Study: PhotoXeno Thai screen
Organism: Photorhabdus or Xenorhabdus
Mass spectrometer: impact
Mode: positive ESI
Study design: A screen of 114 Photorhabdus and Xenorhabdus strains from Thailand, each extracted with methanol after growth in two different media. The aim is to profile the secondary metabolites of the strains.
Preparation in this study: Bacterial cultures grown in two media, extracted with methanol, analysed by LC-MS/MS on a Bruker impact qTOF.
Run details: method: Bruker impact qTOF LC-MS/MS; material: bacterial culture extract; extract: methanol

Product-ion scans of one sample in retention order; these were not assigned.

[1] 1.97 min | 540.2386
mz 342.1657 intens 100
mz 216.0972 intens 67
mz 245.1137 intens 54
mz 442.2657 intens 51
mz 281.1131 intens 44
mz 329.1811 intens 42
mz 120.0800 intens 37
mz 230.1131 intens 36
mz 144.0804 intens 34
mz 199.0722 intens 34
mz 235.1080 intens 33
mz 283.1062 intens 28
mz 244.0934 intens 27
mz 199.1809 intens 27
mz 314.0753 intens 24
mz 166.0860 intens 23
mz 227.0664 intens 22
mz 296.1239 intens 19

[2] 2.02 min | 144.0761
mz 115.0532 intens 100
mz 144.0797 intens 73
mz 117.0566 intens 61
mz 116.0582 intens 14
mz 142.0646 intens 14
mz 127.0533 intens 11
mz 128.0493 intens 9
mz 118.0620 intens 6
mz 103.0527 intens 6
mz 102.0451 intens 4

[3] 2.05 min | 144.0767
mz 115.0532 intens 100
mz 144.0797 intens 74
mz 117.0567 intens 58
mz 117.0672 intens 38
mz 116.0584 intens 14
mz 142.0644 intens 14
mz 127.0534 intens 12
mz 128.0492 intens 10
mz 118.0622 intens 6
mz 103.0528 intens 5

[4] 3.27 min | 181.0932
mz 125.0702 intens 100
mz 101.0030 intens 46
mz 97.9678 intens 35
mz 153.1019 intens 24
mz 135.0905 intens 24
mz 122.0836 intens 22
mz 126.0743 intens 16
mz 127.0542 intens 14
mz 121.0757 intens 11
mz 130.0642 intens 11
mz 117.0694 intens 10
mz 120.0790 intens 10
mz 134.0672 intens 10
mz 116.0576 intens 9
mz 127.9768 intens 9
mz 113.0729 intens 8
mz 118.0679 intens 8
mz 115.0531 intens 7

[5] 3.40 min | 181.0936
mz 125.0701 intens 100
mz 98.0599 intens 11
mz 126.0739 intens 10
mz 153.1015 intens 9
mz 112.1110 intens 8
mz 135.0904 intens 6
mz 101.0015 intens 4

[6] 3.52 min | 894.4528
mz 440.2500 intens 100
mz 229.1544 intens 63
mz 212.1029 intens 27
mz 441.2529 intens 23
mz 230.1582 intens 7
mz 215.1395 intens 5
mz 343.1968 intens 4

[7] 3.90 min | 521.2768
mz 314.1709 intens 100
mz 315.1743 intens 12
mz 217.1181 intens 11
mz 211.1441 intens 7
mz 521.2779 intens 4

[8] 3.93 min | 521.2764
mz 314.1708 intens 100
mz 315.1741 intens 13
mz 217.1182 intens 11
mz 244.1293 intens 7
mz 211.1439 intens 7
mz 521.2773 intens 5

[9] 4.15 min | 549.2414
mz 244.1292 intens 100
mz 211.1441 intens 13
mz 229.1545 intens 9
mz 147.0757 intens 7
mz 545.2829 intens 6
mz 546.2789 intens 6
mz 310.2119 intens 6
mz 116.0693 intens 5
mz 343.1967 intens 5
mz 245.1323 intens 5

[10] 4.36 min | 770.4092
mz 560.2748 intens 100
mz 770.4099 intens 53
mz 561.2765 intens 26
mz 496.2770 intens 25
mz 211.1446 intens 22
mz 360.1912 intens 21
mz 296.1599 intens 18
mz 183.1494 intens 16
mz 324.1549 intens 14
mz 213.1237 intens 14
mz 244.1285 intens 14
mz 522.2218 intens 13
mz 245.1293 intens 12
mz 230.1138 intens 12
mz 195.1123 intens 11
mz 569.2926 intens 10
mz 562.2785 intens 9
mz 296.1243 intens 9

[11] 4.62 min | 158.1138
mz 144.0798 intens 100
mz 143.0722 intens 94
mz 117.0557 intens 64
mz 115.0545 intens 62
mz 130.0663 intens 58
mz 128.0487 intens 28
mz 126.0435 intens 22
mz 145.0843 intens 22
mz 132.0785 intens 20
mz 155.0598 intens 18
mz 101.9497 intens 17
mz 103.0513 intens 16
mz 125.0667 intens 15
mz 104.0561 intens 14
mz 116.0564 intens 14
mz 97.0895 intens 13
mz 116.9775 intens 13
mz 120.0811 intens 13

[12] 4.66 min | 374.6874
mz 244.1656 intens 100
mz 167.0815 intens 70
mz 185.0923 intens 36
mz 233.0954 intens 33
mz 217.1335 intens 21
mz 147.1122 intens 21
mz 104.0516 intens 13
mz 245.1486 intens 12
mz 102.0534 intens 11
mz 245.1677 intens 10
mz 245.1301 intens 10
mz 226.1549 intens 9
mz 129.1015 intens 8
mz 215.0848 intens 8
mz 168.0842 intens 7
mz 130.0855 intens 6
mz 120.0801 intens 5
mz 243.0801 intens 5

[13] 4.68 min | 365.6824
mz 215.1392 intens 100
mz 120.0797 intens 45
mz 110.0705 intens 31
mz 217.1346 intens 31
mz 116.0696 intens 27
mz 218.1367 intens 23
mz 362.2036 intens 21
mz 222.1243 intens 21
mz 219.1393 intens 20
mz 216.1409 intens 18
mz 245.1283 intens 17
mz 247.1339 intens 16
mz 250.1201 intens 11
mz 214.1270 intens 11
mz 246.1320 intens 10
mz 213.1225 intens 10
mz 171.0765 intens 10
mz 363.2061 intens 9

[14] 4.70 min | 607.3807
mz 213.1234 intens 100
mz 229.0972 intens 66
mz 197.1284 intens 54
mz 296.1969 intens 51
mz 169.1334 intens 35
mz 184.0759 intens 31
mz 395.2643 intens 27
mz 229.1547 intens 23
mz 245.1284 intens 17
mz 360.1906 intens 14
mz 116.0700 intens 13
mz 217.1337 intens 12
mz 214.1267 intens 11
mz 230.1023 intens 10
mz 259.0921 intens 10
mz 607.3804 intens 10
mz 261.1227 intens 9
mz 396.2682 intens 8

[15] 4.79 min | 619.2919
mz 341.1816 intens 100
mz 244.1294 intens 63
mz 413.2391 intens 27
mz 229.1551 intens 26
mz 342.1832 intens 18
mz 375.1141 intens 15
mz 147.0769 intens 14
mz 553.3339 intens 12
mz 245.1282 intens 11
mz 213.1235 intens 11
mz 183.1501 intens 11
mz 120.0794 intens 9
mz 231.0975 intens 8
mz 251.1202 intens 8
mz 195.1129 intens 7
mz 116.0709 intens 7
mz 460.2045 intens 7
mz 316.1888 intens 7

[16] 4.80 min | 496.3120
mz 383.2294 intens 100
mz 211.1445 intens 89
mz 183.1501 intens 88
mz 116.0699 intens 58
mz 286.1754 intens 56
mz 120.0800 intens 53
mz 229.1550 intens 48
mz 244.1291 intens 44
mz 173.0920 intens 40
mz 245.1271 intens 33
mz 110.0708 intens 31
mz 126.0550 intens 29
mz 384.2318 intens 26
mz 496.3125 intens 26
mz 376.2079 intens 25
mz 244.1662 intens 23
mz 215.1392 intens 22
mz 212.1467 intens 22

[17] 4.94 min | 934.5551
mz 439.2912 intens 100
mz 326.2080 intens 36
mz 211.1440 intens 27
mz 440.2943 intens 25
mz 229.1548 intens 15
mz 183.1492 intens 11
mz 327.2102 intens 6
mz 491.2498 intens 6

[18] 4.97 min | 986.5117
mz 440.2510 intens 100
mz 229.1544 intens 98
mz 212.1025 intens 65
mz 755.3910 intens 45
mz 439.2909 intens 34
mz 491.2481 intens 25
mz 441.2527 intens 23
mz 756.3937 intens 22
mz 527.2458 intens 17
mz 211.1433 intens 16
mz 440.2968 intens 16
mz 230.1141 intens 15
mz 183.1495 intens 14
mz 230.1558 intens 14
mz 316.1504 intens 13
mz 326.2065 intens 12
mz 244.1304 intens 12
mz 314.1696 intens 9

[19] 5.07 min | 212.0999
mz 140.1424 intens 100
mz 100.0741 intens 32
mz 114.0900 intens 24
mz 113.0333 intens 19
mz 98.0583 intens 17
mz 185.1637 intens 11
mz 168.1383 intens 9
mz 154.0726 intens 9
mz 141.1446 intens 9
mz 112.0740 intens 8
mz 183.1489 intens 6
mz 99.0666 intens 5
mz 138.1248 intens 5
mz 114.0410 intens 5

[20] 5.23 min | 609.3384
mz 229.1547 intens 100
mz 326.2075 intens 96
mz 213.1232 intens 43
mz 415.2193 intens 21
mz 251.1028 intens 18
mz 230.1135 intens 14
mz 155.0802 intens 14
mz 279.0971 intens 13
mz 284.1238 intens 12
mz 116.0701 intens 12
mz 230.1566 intens 11
mz 120.0795 intens 11
mz 244.1297 intens 11
mz 215.1382 intens 11
mz 197.1280 intens 10
mz 327.2114 intens 9
mz 183.1479 intens 8
mz 328.2222 intens 8

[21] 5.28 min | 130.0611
mz 130.0641 intens 100
mz 103.0534 intens 61
mz 104.0549 intens 24
mz 95.0474 intens 13
mz 102.9669 intens 9
mz 128.0468 intens 9
mz 109.0058 intens 9
mz 112.9549 intens 7
mz 106.0609 intens 7

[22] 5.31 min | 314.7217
mz 215.1396 intens 100
mz 130.0862 intens 45
mz 185.1645 intens 44
mz 110.0704 intens 43
mz 144.0789 intens 43
mz 130.0643 intens 39
mz 129.1002 intens 36
mz 159.0902 intens 33
mz 105.0670 intens 32
mz 156.0801 intens 32
mz 143.1175 intens 31
mz 199.1076 intens 25
mz 97.9680 intens 24
mz 120.0844 intens 23
mz 147.1135 intens 23
mz 130.0475 intens 22
mz 112.0757 intens 22
mz 107.0481 intens 21

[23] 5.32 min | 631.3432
mz 184.0755 intens 100
mz 357.1557 intens 73
mz 229.1545 intens 67
mz 326.2081 intens 59
mz 230.1127 intens 32
mz 213.1241 intens 29
mz 116.0690 intens 28
mz 215.1394 intens 27
mz 155.0812 intens 27
mz 183.0920 intens 26
mz 244.1288 intens 25
mz 229.0973 intens 23
mz 120.0796 intens 22
mz 358.1601 intens 18
mz 627.3486 intens 17
mz 183.1491 intens 17
mz 327.2098 intens 16
mz 341.1814 intens 16

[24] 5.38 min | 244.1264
mz 144.0800 intens 100
mz 117.0688 intens 15
mz 105.0702 intens 14
mz 120.0797 intens 14
mz 154.0732 intens 10
mz 145.0828 intens 7
mz 103.0526 intens 6
mz 98.0598 intens 6
mz 115.0528 intens 6
mz 143.0730 intens 5
mz 163.0312 intens 5

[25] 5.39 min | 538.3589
mz 215.1390 intens 100
mz 326.2086 intens 41
mz 211.1440 intens 36
mz 183.1486 intens 33
mz 229.1548 intens 30
mz 425.2758 intens 22
mz 200.1391 intens 20
mz 328.2209 intens 17
mz 116.0697 intens 16
mz 187.1066 intens 16
mz 538.3596 intens 13
mz 230.1142 intens 12
mz 216.1432 intens 12
mz 215.1025 intens 11
mz 126.0534 intens 10
mz 327.2112 intens 9
mz 197.1291 intens 8
mz 98.0583 intens 8

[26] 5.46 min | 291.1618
mz 144.0801 intens 100
mz 213.0697 intens 79
mz 129.1013 intens 60
mz 157.0766 intens 47
mz 158.0601 intens 42
mz 130.0650 intens 37
mz 185.0732 intens 36
mz 219.0765 intens 32
mz 177.9999 intens 29
mz 120.0802 intens 27
mz 246.1191 intens 25
mz 175.1210 intens 24
mz 250.1416 intens 23
mz 148.0741 intens 19
mz 98.0581 intens 19
mz 239.1754 intens 19
mz 211.1438 intens 18
mz 156.0781 intens 18

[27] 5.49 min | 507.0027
mz 229.0969 intens 100
mz 184.0757 intens 55
mz 230.1003 intens 28
mz 183.0914 intens 18
mz 130.0644 intens 12
mz 185.0792 intens 12
mz 188.0709 intens 7
mz 257.0915 intens 4

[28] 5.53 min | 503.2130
mz 229.0972 intens 100
mz 184.0755 intens 48
mz 230.1003 intens 12
mz 183.0914 intens 11
mz 130.0638 intens 8
mz 188.0703 intens 6
mz 185.0798 intens 5
mz 503.2150 intens 5
mz 283.1443 intens 4

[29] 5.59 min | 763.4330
mz 555.3129 intens 100
mz 244.1653 intens 90
mz 344.1821 intens 70
mz 747.3362 intens 62
mz 244.1296 intens 58
mz 229.1549 intens 44
mz 556.3166 intens 35
mz 345.1854 intens 31
mz 308.1987 intens 27
mz 245.1295 intens 25
mz 227.1026 intens 23
mz 211.1445 intens 23
mz 217.1342 intens 22
mz 326.2055 intens 22
mz 427.2537 intens 21
mz 409.2448 intens 21
mz 248.1261 intens 20
mz 230.1134 intens 17

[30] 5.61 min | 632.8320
mz 244.1294 intens 100
mz 609.3386 intens 15
mz 245.1315 intens 11
mz 365.2183 intens 10
mz 147.0758 intens 9
mz 337.2241 intens 7
mz 610.3416 intens 6
mz 213.1231 intens 4

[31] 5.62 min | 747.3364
mz 244.1658 intens 100
mz 747.3365 intens 91
mz 357.1122 intens 29
mz 245.1690 intens 17
mz 226.1537 intens 16
mz 229.1557 intens 15
mz 147.1116 intens 15
mz 129.1016 intens 11
mz 360.1927 intens 11
mz 244.1285 intens 9
mz 326.2077 intens 8
mz 329.1155 intens 7
mz 230.1125 intens 7
mz 232.0661 intens 6
mz 358.1159 intens 6
mz 213.1224 intens 5
mz 263.1388 intens 5
mz 116.0701 intens 4

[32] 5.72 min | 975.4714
mz 326.2074 intens 100
mz 975.4689 intens 84
mz 650.2769 intens 80
mz 134.0711 intens 54
mz 622.2802 intens 47
mz 509.1995 intens 45
mz 247.1559 intens 43
mz 211.1437 intens 40
mz 275.1519 intens 40
mz 229.1548 intens 35
mz 600.3491 intens 35
mz 860.4081 intens 26
mz 651.2794 intens 26
mz 206.0924 intens 24
mz 374.1828 intens 18
mz 346.1872 intens 18
mz 266.1505 intens 16
mz 485.2873 intens 16

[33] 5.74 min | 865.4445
mz 544.2797 intens 100
mz 278.1501 intens 59
mz 698.3856 intens 41
mz 599.3182 intens 37
mz 296.1605 intens 35
mz 391.2351 intens 30
mz 545.2833 intens 26
mz 268.1654 intens 25
mz 617.3293 intens 22
mz 419.2298 intens 22
mz 716.3967 intens 22
mz 699.3897 intens 19
mz 395.2288 intens 13
mz 244.1294 intens 12
mz 600.3217 intens 11
mz 211.1436 intens 11
mz 367.2350 intens 9
mz 618.3329 intens 9

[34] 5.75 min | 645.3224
mz 229.1545 intens 100
mz 217.1332 intens 26
mz 389.1816 intens 24
mz 417.1768 intens 21
mz 270.1084 intens 20
mz 645.3231 intens 17
mz 230.1582 intens 13
mz 245.1278 intens 7
mz 252.0968 intens 7
mz 115.0853 intens 6
mz 224.1029 intens 6
mz 390.1860 intens 6
mz 371.1721 intens 5
mz 120.0798 intens 4
mz 514.2289 intens 4

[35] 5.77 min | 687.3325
mz 229.1543 intens 100
mz 685.3647 intens 32
mz 244.1292 intens 21
mz 440.2493 intens 20
mz 326.2069 intens 15
mz 116.0705 intens 14
mz 687.3391 intens 13
mz 288.1190 intens 12
mz 230.1575 intens 12
mz 217.0832 intens 11
mz 230.1123 intens 9
mz 212.1023 intens 8
mz 526.8986 intens 8
mz 441.2585 intens 8
mz 213.1231 intens 7
mz 183.1476 intens 6
mz 120.0801 intens 6
mz 173.0907 intens 6

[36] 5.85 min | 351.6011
mz 345.9321 intens 100
mz 129.1018 intens 74
mz 229.1545 intens 64
mz 263.1515 intens 56
mz 340.2559 intens 36
mz 276.2057 intens 26
mz 339.9264 intens 25
mz 270.8641 intens 23
mz 116.0695 intens 20
mz 346.2620 intens 18
mz 120.0809 intens 18
mz 121.0996 intens 18
mz 95.0589 intens 17
mz 144.0816 intens 17
mz 183.1494 intens 16
mz 243.1694 intens 15
mz 321.2444 intens 15
mz 257.1946 intens 14

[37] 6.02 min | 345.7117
mz 183.0592 intens 100
mz 325.1195 intens 41
mz 342.1504 intens 37
mz 144.0818 intens 32
mz 215.0811 intens 26
mz 343.1466 intens 25
mz 183.0921 intens 20
mz 184.0606 intens 17
mz 125.0697 intens 16
mz 326.1268 intens 15
mz 229.0960 intens 15
mz 238.1053 intens 13
mz 130.0676 intens 11
mz 156.1014 intens 11
mz 188.0679 intens 10
mz 289.1067 intens 10
mz 343.1792 intens 10
mz 174.1264 intens 9

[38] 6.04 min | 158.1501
mz 102.0902 intens 100
mz 144.0813 intens 61
mz 115.0543 intens 31
mz 117.0691 intens 29
mz 128.0607 intens 26
mz 143.0707 intens 18
mz 142.0641 intens 17
mz 116.0020 intens 14
mz 117.0560 intens 12
mz 131.0568 intens 11
mz 99.9882 intens 10
mz 145.0836 intens 10
mz 116.9749 intens 10
mz 120.9861 intens 9
mz 130.0694 intens 9
mz 132.0550 intens 9
mz 113.0299 intens 9
mz 132.0803 intens 9

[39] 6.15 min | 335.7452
mz 171.1492 intens 100
mz 260.1969 intens 78
mz 147.1121 intens 72
mz 185.1651 intens 62
mz 213.1597 intens 55
mz 199.1442 intens 40
mz 129.1017 intens 28
mz 130.0856 intens 27
mz 172.1528 intens 9
mz 312.2289 intens 9
mz 120.0799 intens 8
mz 242.1848 intens 8
mz 261.2004 intens 8
mz 214.1632 intens 7
mz 130.0648 intens 6
mz 186.1667 intens 5

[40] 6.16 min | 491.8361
mz 491.8370 intens 100
mz 185.1278 intens 43
mz 388.2552 intens 18
mz 284.1955 intens 17
mz 383.2652 intens 9
mz 256.2012 intens 9
mz 275.1714 intens 9
mz 116.0704 intens 8
mz 244.1293 intens 8
mz 147.1127 intens 8
mz 257.1609 intens 7
mz 229.1537 intens 7
mz 355.2698 intens 7
mz 487.3232 intens 6
mz 213.1598 intens 6
mz 131.1171 intens 6
mz 435.2931 intens 6
mz 143.1169 intens 5

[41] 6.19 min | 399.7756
mz 199.1430 intens 100
mz 116.0692 intens 83
mz 171.1482 intens 83
mz 213.1595 intens 78
mz 229.1540 intens 64
mz 388.2541 intens 57
mz 129.1011 intens 55
mz 185.1640 intens 49
mz 144.0808 intens 41
mz 312.2298 intens 36
mz 143.1162 intens 34
mz 200.1465 intens 32
mz 275.1721 intens 32
mz 203.0408 intens 29
mz 257.1615 intens 28
mz 258.1566 intens 28
mz 171.1118 intens 25
mz 355.1355 intens 25

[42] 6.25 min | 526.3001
mz 227.1550 intens 100
mz 215.1395 intens 88
mz 171.0915 intens 82
mz 395.2285 intens 73
mz 312.1706 intens 68
mz 526.3004 intens 53
mz 301.9808 intens 45
mz 181.0970 intens 34
mz 413.2192 intens 33
mz 302.9895 intens 32
mz 158.0840 intens 27
mz 348.9755 intens 26
mz 284.1766 intens 25
mz 116.0694 intens 21
mz 229.1548 intens 15
mz 255.1489 intens 15
mz 347.9699 intens 15
mz 522.9790 intens 15

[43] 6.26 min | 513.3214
mz 114.0528 intens 100
mz 228.0980 intens 96
mz 327.1671 intens 58
mz 229.1550 intens 53
mz 129.1020 intens 37
mz 213.1613 intens 35
mz 130.0858 intens 33
mz 388.2541 intens 29
mz 116.0686 intens 25
mz 120.0796 intens 25
mz 185.1651 intens 24
mz 242.1508 intens 22
mz 258.1453 intens 22
mz 299.1694 intens 22
mz 257.1588 intens 21
mz 275.1699 intens 21
mz 426.2373 intens 21
mz 147.0748 intens 20

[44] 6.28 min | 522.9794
mz 301.9810 intens 100
mz 348.9767 intens 59
mz 522.9793 intens 54
mz 302.9872 intens 44
mz 347.9680 intens 43
mz 461.0007 intens 20
mz 319.9903 intens 15
mz 463.0139 intens 13
mz 349.9761 intens 13
mz 176.0206 intens 13
mz 229.1553 intens 13
mz 462.0002 intens 11
mz 116.0694 intens 11
mz 293.9574 intens 9
mz 312.1665 intens 9
mz 215.1386 intens 9
mz 303.9919 intens 9
mz 171.0919 intens 8

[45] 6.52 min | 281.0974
mz 281.0993 intens 100
mz 220.0883 intens 94
mz 191.0850 intens 89
mz 192.0929 intens 78
mz 203.0857 intens 48
mz 120.0793 intens 28
mz 221.0928 intens 24
mz 205.1027 intens 23
mz 193.0983 intens 21
mz 129.1019 intens 17
mz 115.0548 intens 17
mz 202.0780 intens 14
mz 204.0920 intens 14
mz 155.0585 intens 13
mz 219.0832 intens 12
mz 96.0791 intens 12
mz 105.0679 intens 12
mz 123.0909 intens 11

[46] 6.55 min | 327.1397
mz 144.0805 intens 100
mz 327.1413 intens 99
mz 241.1036 intens 68
mz 213.0736 intens 51
mz 223.0949 intens 51
mz 152.9452 intens 49
mz 116.9676 intens 27
mz 105.0690 intens 16
mz 179.1167 intens 15
mz 124.0713 intens 15
mz 129.0991 intens 15
mz 178.0848 intens 14
mz 134.9777 intens 14
mz 117.0670 intens 12
mz 275.2089 intens 12
mz 131.0487 intens 12
mz 191.1042 intens 12
mz 151.0870 intens 11

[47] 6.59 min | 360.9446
mz 360.9467 intens 100
mz 354.9437 intens 27
mz 355.2741 intens 19
mz 129.1011 intens 12
mz 276.2056 intens 6
mz 349.2665 intens 5
mz 257.1943 intens 4
mz 336.2562 intens 4
mz 341.2611 intens 3
mz 285.0398 intens 3
mz 95.0823 intens 2
mz 340.9250 intens 2
mz 264.8558 intens 2
mz 132.1000 intens 2
mz 233.0936 intens 2
mz 321.2426 intens 2
mz 335.2508 intens 2
mz 120.0825 intens 2

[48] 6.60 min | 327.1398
mz 152.9462 intens 100
mz 120.0809 intens 76
mz 132.0802 intens 70
mz 144.0787 intens 62
mz 178.0867 intens 60
mz 195.0543 intens 40
mz 327.1431 intens 36
mz 121.0830 intens 30
mz 228.1415 intens 28
mz 134.9768 intens 23
mz 139.0489 intens 22
mz 223.0944 intens 22
mz 170.9568 intens 22
mz 115.0510 intens 20
mz 241.1034 intens 19
mz 121.0130 intens 18
mz 116.9671 intens 18
mz 156.0999 intens 18

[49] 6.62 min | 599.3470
mz 473.2750 intens 100
mz 229.1539 intens 43
mz 230.1129 intens 36
mz 296.1966 intens 29
mz 197.1282 intens 28
mz 217.1355 intens 27
mz 120.0796 intens 25
mz 169.1339 intens 24
mz 331.1608 intens 23
mz 474.2773 intens 22
mz 116.0695 intens 20
mz 245.1298 intens 19
mz 279.1712 intens 19
mz 360.1921 intens 18
mz 119.0810 intens 16
mz 244.1299 intens 13
mz 397.2418 intens 13
mz 342.1793 intens 11

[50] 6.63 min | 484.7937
mz 297.1866 intens 100
mz 345.7128 intens 86
mz 132.1010 intens 85
mz 297.6884 intens 32
mz 397.2441 intens 31
mz 346.2142 intens 29
mz 473.2752 intens 23
mz 298.1775 intens 17
mz 120.0797 intens 17
mz 342.1813 intens 12
mz 484.7949 intens 11
mz 279.1701 intens 11
mz 419.2469 intens 10
mz 296.1964 intens 9
mz 398.2475 intens 7
mz 346.7164 intens 7
mz 197.1282 intens 7
mz 199.1075 intens 6

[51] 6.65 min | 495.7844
mz 495.7856 intens 100
mz 445.2620 intens 38
mz 445.7639 intens 19
mz 171.1127 intens 15
mz 199.1071 intens 15
mz 308.1782 intens 12
mz 169.1341 intens 11
mz 298.1762 intens 8
mz 132.1011 intens 7
mz 197.1292 intens 6
mz 473.7669 intens 6
mz 474.7623 intens 6
mz 486.7805 intens 6
mz 446.2644 intens 6
mz 397.2447 intens 5
mz 473.2738 intens 5
mz 296.1983 intens 4
mz 474.2703 intens 4

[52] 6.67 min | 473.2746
mz 116.0687 intens 100
mz 132.1019 intens 56
mz 144.0804 intens 53
mz 197.1270 intens 50
mz 198.1478 intens 44
mz 229.1582 intens 43
mz 184.0752 intens 34
mz 430.1856 intens 32
mz 213.1217 intens 31
mz 425.2195 intens 30
mz 120.0798 intens 29
mz 230.1551 intens 29
mz 273.1593 intens 27
mz 130.0639 intens 26
mz 187.0152 intens 24
mz 238.1204 intens 24
mz 386.2055 intens 24
mz 129.1057 intens 24

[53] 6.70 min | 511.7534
mz 255.1127 intens 100
mz 227.1183 intens 69
mz 283.1078 intens 34
mz 256.1166 intens 19
mz 229.1537 intens 15
mz 228.1202 intens 12
mz 130.0645 intens 10
mz 284.1099 intens 6
mz 410.1988 intens 5

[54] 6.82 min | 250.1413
mz 182.0492 intens 100
mz 134.0452 intens 54
mz 132.1014 intens 42
mz 144.0802 intens 28
mz 165.0229 intens 17
mz 107.0341 intens 11
mz 209.0713 intens 8
mz 181.0757 intens 8
mz 150.0000 intens 6
mz 194.0491 intens 6
mz 109.0487 intens 6
mz 135.0501 intens 6
mz 183.0502 intens 6
mz 145.0822 intens 5

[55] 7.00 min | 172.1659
mz 102.0897 intens 100
mz 128.0585 intens 32
mz 115.0542 intens 24
mz 108.9854 intens 17
mz 99.0570 intens 14
mz 129.0659 intens 14
mz 109.0085 intens 14
mz 130.0693 intens 12
mz 101.0063 intens 12
mz 169.0726 intens 12
mz 116.0010 intens 12
mz 128.1046 intens 11
mz 100.0955 intens 11
mz 106.9980 intens 11
mz 127.0523 intens 11
mz 117.0684 intens 10
mz 146.0022 intens 10
mz 103.0548 intens 9

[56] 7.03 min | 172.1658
mz 102.0899 intens 100
mz 172.1693 intens 29
mz 115.0526 intens 23
mz 128.0598 intens 11
mz 108.9929 intens 10
mz 103.0925 intens 8
mz 127.0502 intens 8
mz 130.0089 intens 6
mz 144.9597 intens 6
mz 117.0606 intens 5
mz 126.0099 intens 5
mz 129.0658 intens 5
mz 100.0212 intens 5
mz 125.0183 intens 5
mz 97.0636 intens 4
mz 104.0604 intens 4
mz 101.9945 intens 4
mz 113.0412 intens 4

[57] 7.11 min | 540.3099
mz 132.1010 intens 100
mz 473.2751 intens 88
mz 295.1891 intens 65
mz 508.2778 intens 60
mz 342.1809 intens 48
mz 409.2086 intens 43
mz 169.1327 intens 41
mz 136.0752 intens 36
mz 352.7039 intens 36
mz 120.0799 intens 30
mz 474.2780 intens 26
mz 395.2655 intens 24
mz 381.2123 intens 22
mz 337.2247 intens 21
mz 183.1483 intens 20
mz 310.1390 intens 19
mz 492.3184 intens 19
mz 434.2732 intens 18

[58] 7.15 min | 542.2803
mz 136.0755 intens 100
mz 169.1342 intens 94
mz 120.0799 intens 92
mz 409.2110 intens 74
mz 213.0863 intens 67
mz 381.2111 intens 55
mz 473.2762 intens 54
mz 155.0803 intens 52
mz 183.1492 intens 46
mz 132.1005 intens 41
mz 395.2621 intens 37
mz 312.1573 intens 35
mz 326.2065 intens 35
mz 475.2209 intens 35
mz 197.1305 intens 34
mz 310.1399 intens 31
mz 284.1568 intens 30
mz 217.1335 intens 28

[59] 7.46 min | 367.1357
mz 367.1363 intens 100
mz 281.0998 intens 34
mz 195.0628 intens 32
mz 282.1020 intens 5
mz 129.1015 intens 3
mz 196.0647 intens 3
mz 197.9449 intens 2
mz 109.0249 intens 2
mz 199.0117 intens 2
mz 213.1594 intens 1
mz 130.0863 intens 1
mz 154.1591 intens 1

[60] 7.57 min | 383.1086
mz 136.9733 intens 100
mz 214.9885 intens 28
mz 124.9880 intens 18
mz 230.9614 intens 14
mz 154.9855 intens 11
mz 134.9557 intens 11
mz 168.9157 intens 10
mz 383.1040 intens 8
mz 207.1134 intens 8
mz 129.1021 intens 8
mz 256.1840 intens 6
mz 308.9731 intens 6
mz 136.0107 intens 6
mz 215.9871 intens 6
mz 246.1121 intens 6
mz 274.1901 intens 6
mz 110.0694 intens 5
mz 248.9701 intens 5

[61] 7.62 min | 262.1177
mz 105.0691 intens 100
mz 262.1213 intens 59
mz 131.0164 intens 23
mz 103.0543 intens 17
mz 156.0755 intens 13
mz 132.9939 intens 12
mz 97.1001 intens 10
mz 149.0550 intens 10
mz 204.0914 intens 10
mz 153.0470 intens 9
mz 104.0564 intens 9
mz 142.0435 intens 8
mz 176.0662 intens 7
mz 191.0861 intens 7
mz 256.1740 intens 7
mz 97.9866 intens 7
mz 130.0628 intens 7
mz 166.1570 intens 7

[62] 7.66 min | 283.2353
mz 192.0928 intens 100
mz 220.0875 intens 94
mz 191.0851 intens 44
mz 105.0698 intens 42
mz 202.0773 intens 32
mz 203.0850 intens 31
mz 204.0908 intens 26
mz 205.1004 intens 24
mz 152.9465 intens 21
mz 122.0956 intens 19
mz 221.0934 intens 15
mz 193.0959 intens 13
mz 115.0536 intens 13
mz 95.0837 intens 11
mz 270.0540 intens 11
mz 125.1109 intens 11
mz 141.0613 intens 10
mz 177.0641 intens 10

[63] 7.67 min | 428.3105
mz 256.1722 intens 100
mz 284.1690 intens 53
mz 147.1118 intens 49
mz 130.0855 intens 46
mz 267.0948 intens 36
mz 215.1385 intens 25
mz 105.0688 intens 21
mz 428.3094 intens 18
mz 285.1682 intens 16
mz 216.9851 intens 16
mz 259.1136 intens 14
mz 267.1272 intens 13
mz 120.0801 intens 12
mz 314.1722 intens 12
mz 122.0911 intens 12
mz 257.1728 intens 12
mz 282.1896 intens 11
mz 178.9755 intens 10

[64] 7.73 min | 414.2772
mz 268.1727 intens 100
mz 269.1755 intens 13
mz 240.1781 intens 11
mz 171.1207 intens 7
mz 270.1713 intens 5
mz 95.0840 intens 4

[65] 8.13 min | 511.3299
mz 268.1728 intens 100
mz 215.1386 intens 25
mz 269.1756 intens 13
mz 240.1777 intens 6

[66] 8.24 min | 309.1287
mz 309.1314 intens 100
mz 136.9737 intens 16
mz 154.9822 intens 4
mz 152.9446 intens 3
mz 223.0934 intens 3
mz 155.1386 intens 2
mz 138.9709 intens 2
mz 153.0298 intens 2
mz 211.0326 intens 2
mz 166.0513 intens 2
mz 178.9457 intens 2
mz 213.0643 intens 2
mz 162.9845 intens 2
mz 132.0402 intens 2
mz 103.0312 intens 2
mz 105.0690 intens 2
mz 142.9923 intens 2
mz 179.0023 intens 2

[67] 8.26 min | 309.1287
mz 309.1308 intens 100
mz 136.9733 intens 20
mz 195.0611 intens 7
mz 154.9849 intens 5
mz 134.9536 intens 4
mz 223.0949 intens 4
mz 95.0833 intens 4
mz 307.2348 intens 3
mz 105.0688 intens 3
mz 129.1013 intens 3
mz 138.9672 intens 3
mz 162.9832 intens 3
mz 119.0003 intens 3
mz 152.1449 intens 2
mz 152.9429 intens 2
mz 169.0135 intens 2
mz 172.1667 intens 2
mz 258.2015 intens 2

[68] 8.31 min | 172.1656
mz 102.0906 intens 100
mz 172.1685 intens 89
mz 128.0600 intens 77
mz 106.9912 intens 18
mz 116.1041 intens 16
mz 103.0519 intens 16
mz 130.0659 intens 15
mz 117.0694 intens 13
mz 99.0886 intens 12
mz 112.9778 intens 11
mz 131.0127 intens 11
mz 116.0648 intens 11
mz 129.0640 intens 10
mz 153.8917 intens 10
mz 110.0145 intens 10
mz 111.9431 intens 10
mz 118.0633 intens 10
mz 120.0792 intens 10

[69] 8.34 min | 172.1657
mz 172.1697 intens 100
mz 102.0906 intens 52
mz 117.0681 intens 25
mz 116.1055 intens 16
mz 102.0435 intens 13
mz 168.0694 intens 13
mz 106.9992 intens 12
mz 100.0062 intens 12
mz 100.0736 intens 11
mz 128.0615 intens 9
mz 95.0845 intens 9
mz 132.0432 intens 9
mz 154.0905 intens 9
mz 122.0713 intens 8
mz 113.0597 intens 8
mz 133.9443 intens 8
mz 113.0174 intens 8
mz 156.0667 intens 8

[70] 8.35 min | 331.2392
mz 130.0853 intens 100
mz 116.0157 intens 20
mz 232.1157 intens 10
mz 95.0832 intens 9
mz 131.0878 intens 8
mz 162.0219 intens 6
mz 144.0108 intens 6

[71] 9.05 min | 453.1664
mz 453.1653 intens 100
mz 175.0303 intens 16
mz 119.0839 intens 14
mz 147.1129 intens 13
mz 150.9478 intens 12
mz 186.1245 intens 12
mz 136.0966 intens 12
mz 315.2444 intens 11
mz 373.2643 intens 11
mz 413.2585 intens 11
mz 215.0518 intens 11
mz 328.1700 intens 11
mz 155.1405 intens 10
mz 320.1207 intens 10
mz 300.2304 intens 9
mz 204.1322 intens 9
mz 257.0485 intens 9
mz 335.0667 intens 9

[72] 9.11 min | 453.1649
mz 453.1682 intens 100
mz 147.1119 intens 26
mz 230.1582 intens 24
mz 175.0345 intens 19
mz 322.2467 intens 16
mz 451.2309 intens 16
mz 302.8891 intens 15
mz 430.2727 intens 15
mz 431.2248 intens 15
mz 211.1404 intens 14
mz 307.2863 intens 14
mz 273.0461 intens 13
mz 434.2320 intens 13
mz 165.1640 intens 12
mz 262.9726 intens 12
mz 413.8121 intens 12
mz 135.0748 intens 12
mz 430.7796 intens 12

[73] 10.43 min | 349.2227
mz 349.2232 intens 100
mz 136.9738 intens 19
mz 143.0719 intens 10
mz 144.0771 intens 6
mz 152.9482 intens 6
mz 130.0675 intens 5
mz 196.0262 intens 5
mz 223.1218 intens 5
mz 134.0625 intens 5
mz 175.0336 intens 5
mz 160.0267 intens 4
mz 193.9992 intens 4
mz 248.9687 intens 4
mz 175.0115 intens 4
mz 258.9288 intens 4
mz 225.0633 intens 4
mz 204.9977 intens 4
mz 217.0467 intens 4

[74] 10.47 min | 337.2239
mz 337.2246 intens 100
mz 101.9475 intens 25
mz 130.0639 intens 18
mz 179.9664 intens 15
mz 158.0604 intens 14
mz 147.1139 intens 13
mz 260.1997 intens 12
mz 129.1030 intens 11
mz 130.0853 intens 11
mz 213.0631 intens 11
mz 150.9473 intens 10
mz 95.0855 intens 10
mz 130.9993 intens 9
mz 151.0070 intens 9
mz 168.0750 intens 9
mz 100.0217 intens 9
mz 199.1470 intens 9
mz 171.1521 intens 8
